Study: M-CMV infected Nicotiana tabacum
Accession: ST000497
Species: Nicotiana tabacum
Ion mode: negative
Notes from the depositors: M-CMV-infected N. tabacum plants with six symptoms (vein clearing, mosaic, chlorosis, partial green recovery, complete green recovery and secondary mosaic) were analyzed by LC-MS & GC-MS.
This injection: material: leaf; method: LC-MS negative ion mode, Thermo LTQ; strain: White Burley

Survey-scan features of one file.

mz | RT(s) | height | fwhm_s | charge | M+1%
884.3 | 224 | 1.0e4 | 2 | 1 | 48
938.2 | 226 | 1.0e4 | 2 | 1 | 55
821.4 | 227 | 8.4e3 | 3 | 1 | 49
852.5 | 228 | 6.3e3 | 4 | 1 | 40
453.3 | 228 | 4.9e3 | 3 | 1 | 26
803.4 | 229 | 3.0e4 | 2 | 1 | 46
835.4 | 229 | 4.4e4 | 2 | 1 | 48
369.1 | 232 | 3.2e4 | 2 | 1 | 21
179.0 | 232 | 1.7e4 | 4 | - | -
805.4 | 234 | 5.9e3 | 3 | 1 | 41
413.2 | 237 | 2.0e4 | 2 | 1 | 16
357.2 | 237 | 6.7e3 | 2 | 1 | 15
819.3 | 239 | 2.5e4 | 2 | 1 | 45
369.1 | 239 | 4.8e3 | 3 | 1 | 21
387.2 | 240 | 9.8e3 | 2 | 1 | 25
634.5 | 240 | 5.5e3 | 3 | 1 | 37
474.4 | 241 | 7.7e3 | 3 | 1 | 37
371.2 | 242 | 2.1e4 | 3 | 1 | 22
395.2 | 243 | 5.5e3 | 2 | 1 | 27
242.2 | 244 | 8.2e4 | 2 | 1 | 13
903.6 | 246 | 7.0e3 | 4 | - | -
472.4 | 247 | 1.1e4 | 4 | 1 | 32
263.2 | 248 | 5.7e3 | 2 | - | -
146.0 | 248 | 5.5e3 | 72 | - | -
158.2 | 249 | 1.5e6 | 2 | 1 | 9
805.4 | 249 | 1.5e5 | 2 | 1 | 44
204.1 | 249 | 1.0e4 | 3 | 1 | 16
827.3 | 249 | 6.9e3 | 2 | 1 | 47
157.2 | 250 | 2.0e5 | 3 | - | -
327.3 | 250 | 1.0e5 | 4 | 1 | 20
155.3 | 250 | 1.2e4 | 2 | - | -
803.4 | 252 | 9.0e3 | 5 | 1 | 74
321.1 | 253 | 6.1e3 | 3 | 1 | 25
143.1 | 253 | 5.4e3 | 124 | - | -
83.0 | 254 | 7.5e3 | 112 | - | -
173.0 | 256 | 6.4e3 | 3 | 1 | 13
821.4 | 256 | 5.6e3 | 3 | 1 | 54
835.3 | 257 | 1.3e4 | 2 | 1 | 48
399.2 | 258 | 1.5e4 | 2 | 1 | 17
371.2 | 263 | 7.2e3 | 3 | 1 | 27
329.3 | 264 | 2.3e4 | 2 | 1 | 22
803.4 | 265 | 3.5e5 | 2 | 1 | 43
825.4 | 265 | 1.3e4 | 2 | 1 | 49
401.3 | 265 | 1.1e4 | 2 | - | -
329.3 | 267 | 2.3e4 | 2 | 1 | 19
353.3 | 267 | 1.0e4 | 2 | 1 | 20
456.4 | 270 | 5.1e3 | 2 | 1 | 30
409.3 | 271 | 5.6e3 | 2 | 1 | 20
311.2 | 272 | 1.8e4 | 2 | 1 | 16
771.4 | 273 | 5.3e3 | 2 | 1 | 44
341.3 | 276 | 8.8e3 | 2 | 1 | 17
309.1 | 277 | 1.4e4 | 2 | 1 | 19
309.2 | 280 | 2.5e4 | 2 | 1 | 20
555.3 | 281 | 6.0e3 | 2 | 1 | 33
453.3 | 282 | 8.5e3 | 2 | 1 | 25
187.2 | 284 | 5.9e3 | 2 | - | -
293.1 | 285 | 2.4e5 | 2 | 1 | 17
377.0 | 285 | 1.3e4 | 2 | 1 | 29
329.1 | 285 | 6.1e3 | 2 | 1 | 12
586.5 | 286 | 4.7e3 | 2 | - | -
729.2 | 289 | 6.4e3 | 3 | - | -
112.0 | 290 | 3.5e4 | 84 | - | -
447.3 | 290 | 1.4e4 | 2 | 1 | 29
311.2 | 290 | 6.5e3 | 2 | - | -
311.2 | 293 | 8.4e3 | 2 | 1 | 22
197.1 | 294 | 5.3e3 | 2 | - | -
423.3 | 294 | 1.1e4 | 2 | 1 | 23
381.3 | 295 | 8.2e3 | 2 | 1 | 34
667.5 | 295 | 5.3e3 | 5 | 1 | 34
309.3 | 296 | 1.2e4 | 2 | 1 | 21
801.3 | 296 | 4.8e3 | 2 | 1 | 58
277.2 | 297 | 1.3e4 | 2 | 1 | 20
435.4 | 297 | 5.0e3 | 2 | 1 | 26
291.2 | 297 | 1.9e4 | 2 | - | -
437.3 | 298 | 6.7e3 | 2 | 1 | 20
569.4 | 298 | 8.2e3 | 2 | 1 | 27
190.2 | 299 | 4.1e5 | 2 | 1 | 11
189.3 | 299 | 6.8e4 | 2 | - | -
226.2 | 299 | 3.2e4 | 2 | 1 | 21
171.2 | 300 | 6.7e3 | 4 | - | -
505.4 | 301 | 9.6e3 | 4 | 1 | 27
309.3 | 301 | 6.7e3 | 3 | - | -
337.2 | 302 | 1.5e4 | 2 | 1 | 25
292.1 | 302 | 9.6e3 | 2 | - | -
307.3 | 302 | 8.2e3 | 2 | 1 | 24
429.0 | 302 | 4.8e3 | 2 | 1 | 22
311.4 | 303 | 6.3e3 | 3 | - | -
605.3 | 303 | 5.9e3 | 2 | 1 | 34
277.2 | 303 | 8.5e3 | 2 | 1 | 25
299.1 | 303 | 5.5e3 | 1 | 1 | 15
523.3 | 304 | 6.6e3 | 2 | 1 | 32
185.1 | 305 | 1.6e4 | 63 | - | -
179.1 | 305 | 1.4e4 | 59 | - | -
93.0 | 305 | 2.4e4 | 240 | - | -
447.3 | 305 | 2.2e4 | 2 | 1 | 21
483.2 | 305 | 5.1e3 | 3 | 1 | 29
437.3 | 306 | 1.4e4 | 2 | 1 | 24
365.4 | 306 | 5.3e3 | 2 | 1 | 38
269.3 | 307 | 7.6e3 | 4 | 1 | 24
194.2 | 307 | 5.9e3 | 3 | 1 | 15
291.3 | 307 | 4.1e4 | 1 | 1 | 30
293.3 | 308 | 6.8e4 | 2 | 1 | 20
277.2 | 309 | 1.4e4 | 2 | 1 | 16
699.2 | 309 | 5.2e3 | 2 | 1 | 35
271.4 | 309 | 7.9e3 | 2 | - | -
249.2 | 310 | 5.7e3 | 2 | - | -
315.3 | 311 | 7.5e3 | 2 | 1 | 22
819.3 | 311 | 1.5e4 | 21 | - | -
263.2 | 312 | 1.5e4 | 3 | 1 | 28
317.4 | 312 | 6.1e3 | 2 | - | -
815.7 | 312 | 2.0e4 | 15 | 1 | 61
295.4 | 312 | 1.7e4 | 2 | 1 | 23
321.3 | 312 | 1.5e4 | 2 | 1 | 20
456.9 | 312 | 1.5e4 | 3 | 1 | 37
456.2 | 312 | 1.1e4 | 4 | - | -
635.2 | 312 | 8.7e3 | 2 | 1 | 43
413.0 | 313 | 1.3e4 | 2 | - | -
775.5 | 313 | 7.6e3 | 2 | 1 | 45
277.3 | 313 | 7.2e3 | 2 | - | -
691.4 | 313 | 6.0e3 | 2 | 1 | 47
193.2 | 313 | 4.7e3 | 2 | - | -
818.2 | 313 | 3.4e4 | 18 | - | -
633.1 | 313 | 1.3e4 | 2 | 1 | 32
596.5 | 314 | 1.3e4 | 2 | 1 | 40
319.4 | 314 | 9.9e3 | 2 | 1 | 33
831.5 | 314 | 8.8e3 | 4 | - | -
593.1 | 314 | 8.2e3 | 2 | - | -
222.4 | 314 | 7.4e3 | 2 | - | -
199.2 | 315 | 6.3e4 | 2 | 1 | 11
621.2 | 315 | 6.2e4 | 2 | 1 | 32
385.4 | 316 | 1.4e4 | 2 | 1 | 23
355.4 | 316 | 6.7e3 | 4 | 1 | 29
277.3 | 317 | 6.1e4 | 2 | 1 | 20
817.6 | 317 | 9.1e3 | 5 | - | -
339.1 | 317 | 6.5e3 | 2 | 1 | 21
249.3 | 317 | 3.4e4 | 2 | 1 | 18
832.2 | 317 | 3.3e4 | 14 | - | -
593.2 | 317 | 7.8e3 | 2 | - | -
307.3 | 317 | 7.1e3 | 2 | 1 | 30
358.5 | 317 | 5.0e3 | 3 | - | -
265.2 | 318 | 1.3e5 | 1 | 1 | 14
297.3 | 318 | 7.5e4 | 2 | 1 | 19
299.4 | 318 | 2.3e4 | 2 | 1 | 23
327.0 | 318 | 2.1e4 | 1 | - | -
821.3 | 318 | 9.3e3 | 23 | - | -
663.1 | 318 | 8.5e3 | 3 | 1 | 21
321.3 | 318 | 1.3e4 | 2 | 1 | 21
551.2 | 318 | 7.7e3 | 3 | 1 | 36
355.1 | 318 | 5.7e3 | 2 | - | -
635.1 | 319 | 2.1e5 | 2 | 1 | 28
238.4 | 319 | 1.2e4 | 2 | - | -
398.6 | 319 | 4.9e3 | 4 | - | -
213.2 | 319 | 1.9e6 | 2 | 1 | 11
817.9 | 319 | 2.3e4 | 4 | - | -
833.3 | 319 | 1.9e4 | 14 | - | -
259.0 | 319 | 8.1e3 | 1 | - | -
820.3 | 320 | 2.5e4 | 20 | - | -
299.3 | 320 | 4.6e4 | 2 | 1 | 19
293.3 | 320 | 3.9e4 | 2 | 1 | 25
291.3 | 320 | 1.9e4 | 2 | 1 | 31
263.3 | 321 | 6.6e3 | 2 | 1 | 29
577.4 | 321 | 5.4e3 | 3 | 1 | 35
372.9 | 321 | 3.7e4 | 2 | 1 | 17
593.2 | 321 | 1.3e4 | 2 | 1 | 30
309.4 | 321 | 8.7e3 | 2 | - | -
311.2 | 322 | 1.5e5 | 2 | 1 | 19
677.1 | 322 | 1.4e4 | 3 | 1 | 30
251.3 | 322 | 6.3e3 | 1 | - | -
642.8 | 322 | 6.0e3 | 2 | - | -
395.0 | 322 | 4.9e3 | 3 | 1 | 36
235.3 | 323 | 5.7e3 | 3 | - | -
857.4 | 323 | 5.0e3 | 7 | - | -
254.4 | 323 | 3.2e6 | 2 | 1 | 16
509.5 | 323 | 9.3e4 | 1 | - | -
508.6 | 323 | 6.2e4 | 1 | - | -
834.1 | 323 | 3.4e4 | 19 | - | -
321.4 | 323 | 1.0e4 | 2 | - | -
870.4 | 323 | 9.7e3 | 4 | - | -
858.3 | 323 | 9.3e3 | 13 | - | -
511.5 | 323 | 7.0e3 | 1 | - | -
836.3 | 323 | 6.4e3 | 6 | - | -
431.3 | 323 | 5.7e3 | 2 | 1 | 24
239.3 | 323 | 5.4e3 | 2 | - | -
600.2 | 323 | 4.8e3 | 2 | - | -
505.4 | 323 | 2.0e5 | 2 | 1 | 27
251.7 | 323 | 2.7e4 | 2 | - | -
300.3 | 323 | 2.0e4 | 2 | - | -
869.4 | 323 | 8.0e3 | 7 | - | -
353.3 | 323 | 7.9e3 | 2 | 1 | 31
803.5 | 323 | 7.3e3 | 19 | - | -
831.0 | 323 | 6.5e3 | 2 | - | -
352.3 | 323 | 5.6e3 | 2 | - | -
700.5 | 323 | 5.2e3 | 2 | - | -
655.6 | 324 | 1.1e4 | 2 | - | -
647.5 | 324 | 5.9e3 | 4 | - | -
227.2 | 324 | 1.7e5 | 2 | 1 | 16
653.6 | 324 | 8.6e3 | 2 | 1 | 49
277.2 | 325 | 4.9e5 | 2 | 1 | 20
295.4 | 325 | 6.5e3 | 2 | - | -
669.5 | 325 | 1.7e4 | 3 | 1 | 57
595.4 | 325 | 5.0e3 | 2 | - | -
325.3 | 325 | 2.2e5 | 2 | 1 | 21
386.9 | 325 | 3.3e4 | 2 | 1 | 30
485.2 | 325 | 3.0e4 | 2 | 1 | 28
221.3 | 325 | 1.3e4 | 2 | 1 | 13
656.8 | 325 | 1.1e4 | 4 | 1 | 33
818.4 | 325 | 1.0e4 | 3 | - | -
409.2 | 325 | 5.1e3 | 3 | - | -
293.3 | 326 | 2.1e4 | 2 | 1 | 23
301.4 | 327 | 5.1e4 | 2 | 1 | 22
244.4 | 327 | 7.8e3 | 3 | 1 | 20
253.3 | 327 | 1.0e5 | 3 | - | -
485.3 | 327 | 4.0e4 | 2 | 1 | 32
653.6 | 327 | 6.7e3 | 4 | - | -
271.4 | 328 | 3.6e4 | 2 | 1 | 15
269.4 | 328 | 1.9e4 | 4 | - | -
270.5 | 328 | 1.7e4 | 2 | - | -
653.4 | 328 | 1.3e4 | 3 | 1 | 36
157.2 | 328 | 1.2e4 | 3 | - | -
433.4 | 328 | 9.5e3 | 4 | 1 | 27
683.7 | 328 | 5.4e3 | 8 | - | -
262.3 | 328 | 5.4e3 | 3 | - | -
981.2 | 328 | 5.3e3 | 5 | - | -
507.4 | 328 | 6.9e4 | 2 | 1 | 24
297.3 | 328 | 8.8e3 | 2 | 1 | 27
681.8 | 328 | 6.9e3 | 22 | - | -
881.6 | 328 | 5.2e3 | 4 | - | -
241.3 | 329 | 7.6e4 | 2 | - | -
242.3 | 329 | 2.2e4 | 3 | 1 | 17
555.5 | 329 | 6.2e3 | 3 | 1 | 40
935.4 | 329 | 1.8e5 | 7 | 1 | 51
481.4 | 329 | 1.1e5 | 2 | 1 | 31
957.4 | 329 | 6.0e3 | 7 | 1 | 47
766.7 | 329 | 5.3e3 | 18 | - | -
279.4 | 329 | 2.7e5 | 2 | 1 | 21
339.3 | 329 | 9.0e4 | 2 | 1 | 21
401.0 | 329 | 1.4e4 | 3 | 1 | 24
824.7 | 329 | 5.3e3 | 9 | - | -
394.3 | 329 | 5.3e3 | 3 | - | -
184.1 | 330 | 1.5e4 | 78 | - | -
495.4 | 330 | 6.8e3 | 2 | 1 | 32
253.3 | 330 | 1.0e5 | 2 | - | -
291.4 | 330 | 5.7e3 | 2 | - | -
337.4 | 330 | 5.4e3 | 2 | - | -
248.3 | 330 | 5.3e3 | 2 | - | -
675.3 | 331 | 1.4e5 | 2 | 1 | 35
645.7 | 331 | 1.8e4 | 20 | - | -
371.2 | 331 | 7.5e3 | 3 | 1 | 37
697.5 | 331 | 5.7e3 | 3 | - | -
205.3 | 331 | 3.2e4 | 2 | 1 | 15
267.4 | 331 | 1.5e4 | 3 | 1 | 23
564.7 | 331 | 6.1e3 | 18 | - | -
951.5 | 331 | 4.9e3 | 4 | 1 | 72
882.1 | 332 | 2.2e4 | 17 | - | -
680.8 | 332 | 1.3e4 | 21 | - | -
841.7 | 332 | 7.0e3 | 7 | - | -
305.3 | 332 | 2.9e5 | 2 | 1 | 22
331.4 | 332 | 2.4e5 | 23 | 1 | 26
483.4 | 332 | 8.0e4 | 2 | 1 | 27
844.3 | 332 | 1.7e4 | 5 | - | -
373.3 | 332 | 1.5e4 | 3 | - | -
461.5 | 332 | 1.2e4 | 3 | 1 | 26
816.1 | 332 | 9.4e3 | 8 | - | -
409.4 | 332 | 6.4e3 | 2 | - | -
716.9 | 332 | 4.8e3 | 2 | - | -
286.5 | 332 | 2.0e5 | 2 | 1 | 17
489.3 | 332 | 3.9e4 | 2 | 1 | 36
284.5 | 332 | 1.3e4 | 2 | - | -
893.7 | 332 | 1.0e4 | 3 | - | -
869.5 | 332 | 1.0e4 | 7 | - | -
831.0 | 332 | 7.9e3 | 2 | - | -
381.4 | 332 | 6.1e3 | 2 | - | -
316.9 | 332 | 5.6e3 | 2 | - | -
907.4 | 332 | 5.2e3 | 2 | - | -
802.2 | 332 | 4.9e3 | 6 | - | -
285.5 | 333 | 4.4e4 | 2 | - | -
675.3 | 333 | 1.1e5 | 2 | 1 | 38
396.4 | 333 | 1.2e4 | 2 | - | -
697.3 | 333 | 7.4e3 | 3 | 1 | 55
587.4 | 333 | 6.8e3 | 4 | 1 | 59
817.1 | 333 | 6.6e3 | 7 | - | -
300.7 | 333 | 5.3e3 | 4 | - | -
720.8 | 333 | 4.8e3 | 6 | - | -
255.3 | 334 | 2.8e6 | 2 | 1 | 16
535.9 | 334 | 1.8e4 | 2 | - | -
601.2 | 334 | 1.3e4 | 1 | - | -
659.0 | 334 | 9.3e3 | 3 | - | -
161.1 | 334 | 6.9e3 | 73 | - | -
183.2 | 334 | 5.4e3 | 75 | - | -
302.2 | 334 | 5.2e3 | 2 | - | -
537.4 | 334 | 5.0e3 | 12 | - | -
473.4 | 334 | 5.3e5 | 2 | 1 | 30
509.4 | 334 | 4.9e4 | 2 | - | -
831.7 | 334 | 4.8e4 | 10 | 1 | 63
534.4 | 334 | 1.5e4 | 2 | - | -
535.2 | 334 | 1.3e4 | 3 | - | -
804.6 | 334 | 8.0e3 | 10 | - | -
817.6 | 334 | 6.9e3 | 5 | - | -
301.4 | 334 | 6.0e3 | 5 | - | -
166.1 | 335 | 8.3e3 | 52 | - | -
495.4 | 335 | 7.8e3 | 4 | 1 | 36
833.7 | 335 | 4.6e4 | 11 | 1 | 65
476.4 | 335 | 1.2e4 | 2 | - | -
773.3 | 335 | 7.7e3 | 6 | - | -
352.5 | 335 | 7.4e3 | 1 | - | -
367.5 | 335 | 5.0e3 | 6 | 1 | 41
513.2 | 336 | 7.1e4 | 2 | 1 | 28
186.1 | 336 | 2.1e4 | 65 | - | -
281.3 | 336 | 5.7e5 | 2 | 1 | 19
562.7 | 336 | 8.6e3 | 2 | - | -
627.1 | 336 | 5.0e3 | 3 | - | -
489.3 | 337 | 1.2e4 | 2 | - | -
578.1 | 337 | 6.7e3 | 2 | - | -
815.6 | 337 | 5.3e3 | 7 | - | -
437.5 | 337 | 1.2e4 | 2 | 1 | 28
677.3 | 338 | 1.6e4 | 2 | 1 | 37
881.6 | 338 | 1.0e4 | 7 | - | -
843.4 | 338 | 7.8e3 | 4 | - | -
302.6 | 338 | 3.2e4 | 2 | 1 | 25
301.6 | 338 | 1.2e4 | 2 | - | -
347.4 | 338 | 5.0e4 | 32 | 1 | 28
513.2 | 338 | 4.7e4 | 2 | 1 | 30
659.7 | 338 | 2.3e4 | 47 | - | -
299.4 | 338 | 1.1e4 | 2 | - | -
867.7 | 338 | 8.6e3 | 3 | - | -
311.5 | 338 | 4.9e3 | 9 | - | -
349.2 | 339 | 2.8e4 | 2 | 1 | 23
908.1 | 339 | 2.6e4 | 14 | 1 | 54
476.5 | 339 | 1.9e4 | 2 | 1 | 41
561.6 | 339 | 9.3e3 | 11 | - | -
727.6 | 339 | 9.1e3 | 3 | 1 | 44
830.5 | 339 | 6.0e3 | 3 | - | -
280.5 | 339 | 5.2e3 | 7 | - | -
445.5 | 339 | 1.0e5 | 48 | 1 | 35
333.4 | 339 | 1.9e4 | 23 | 1 | 24
894.2 | 339 | 1.5e4 | 12 | 1 | 55
269.4 | 340 | 8.9e4 | 2 | 1 | 21
219.2 | 340 | 8.2e4 | 3 | 1 | 19
759.7 | 340 | 3.6e4 | 48 | - | -
839.6 | 340 | 3.0e4 | 4 | 1 | 55
868.2 | 340 | 1.4e4 | 24 | - | -
411.9 | 340 | 1.1e4 | 5 | 1 | 35
646.8 | 340 | 1.0e4 | 24 | - | -
397.0 | 340 | 9.4e3 | 7 | - | -
907.3 | 340 | 6.7e3 | 4 | - | -
398.0 | 340 | 6.3e3 | 3 | - | -
837.3 | 340 | 4.8e3 | 10 | - | -
485.5 | 340 | 6.3e3 | 2 | - | -
295.4 | 341 | 4.8e3 | 3 | - | -
336.5 | 341 | 3.8e4 | 4 | 1 | 19
843.8 | 341 | 1.6e4 | 11 | - | -
411.2 | 341 | 5.7e3 | 2 | - | -
594.2 | 341 | 2.0e4 | 2 | 1 | 34
842.6 | 341 | 7.6e3 | 7 | - | -
358.3 | 341 | 7.4e3 | 4 | - | -
804.2 | 341 | 5.3e3 | 4 | - | -
345.4 | 342 | 5.3e5 | 49 | 1 | 27
760.7 | 342 | 2.1e4 | 48 | 1 | 51
873.6 | 342 | 1.8e4 | 45 | - | -
339.5 | 342 | 1.6e4 | 3 | 1 | 19
499.5 | 342 | 1.4e4 | 2 | 1 | 28
356.5 | 342 | 1.3e4 | 3 | - | -
856.6 | 342 | 4.8e3 | 6 | - | -
173.0 | 342 | 1.7e4 | 53 | - | -
883.3 | 342 | 1.2e4 | 4 | - | -
792.6 | 342 | 9.8e3 | 17 | - | -
353.1 | 342 | 8.3e3 | 12 | - | -
329.4 | 342 | 6.5e3 | 9 | - | -
841.3 | 342 | 6.3e3 | 2 | - | -
661.7 | 342 | 5.3e3 | 11 | - | -
826.0 | 342 | 5.3e3 | 7 | - | -
858.3 | 343 | 2.9e4 | 3 | - | -
372.8 | 343 | 5.4e3 | 6 | - | -
791.6 | 344 | 1.9e4 | 18 | - | -
711.0 | 344 | 2.9e4 | 1 | - | -
954.9 | 344 | 2.0e4 | 1 | 1 | 71
675.7 | 344 | 1.8e4 | 3 | - | -
696.9 | 344 | 1.0e4 | 2 | - | -
840.4 | 344 | 9.0e3 | 4 | - | -
667.6 | 344 | 8.7e3 | 2 | 1 | 39
652.8 | 344 | 7.1e3 | 3 | - | -
511.5 | 344 | 6.6e3 | 2 | - | -
744.7 | 344 | 5.2e3 | 4 | - | -
318.7 | 345 | 3.5e6 | 2 | 1 | 18
317.8 | 345 | 1.2e6 | 2 | - | -
637.6 | 345 | 2.2e5 | 2 | 1 | 36
316.8 | 345 | 1.1e5 | 3 | - | -
635.1 | 345 | 1.6e4 | 2 | - | -
364.3 | 345 | 1.4e4 | 2 | - | -
764.6 | 345 | 1.4e4 | 2 | 1 | 59
315.7 | 345 | 1.4e4 | 2 | - | -
954.1 | 345 | 1.3e4 | 2 | - | -
650.6 | 345 | 1.2e4 | 3 | - | -
763.8 | 345 | 1.2e4 | 2 | - | -
722.5 | 345 | 1.2e4 | 2 | 1 | 41
836.2 | 345 | 1.1e4 | 3 | - | -
665.4 | 345 | 1.0e4 | 2 | - | -
654.5 | 345 | 7.4e3 | 2 | 1 | 39
363.5 | 345 | 6.7e3 | 3 | - | -
742.6 | 345 | 6.0e3 | 4 | - | -
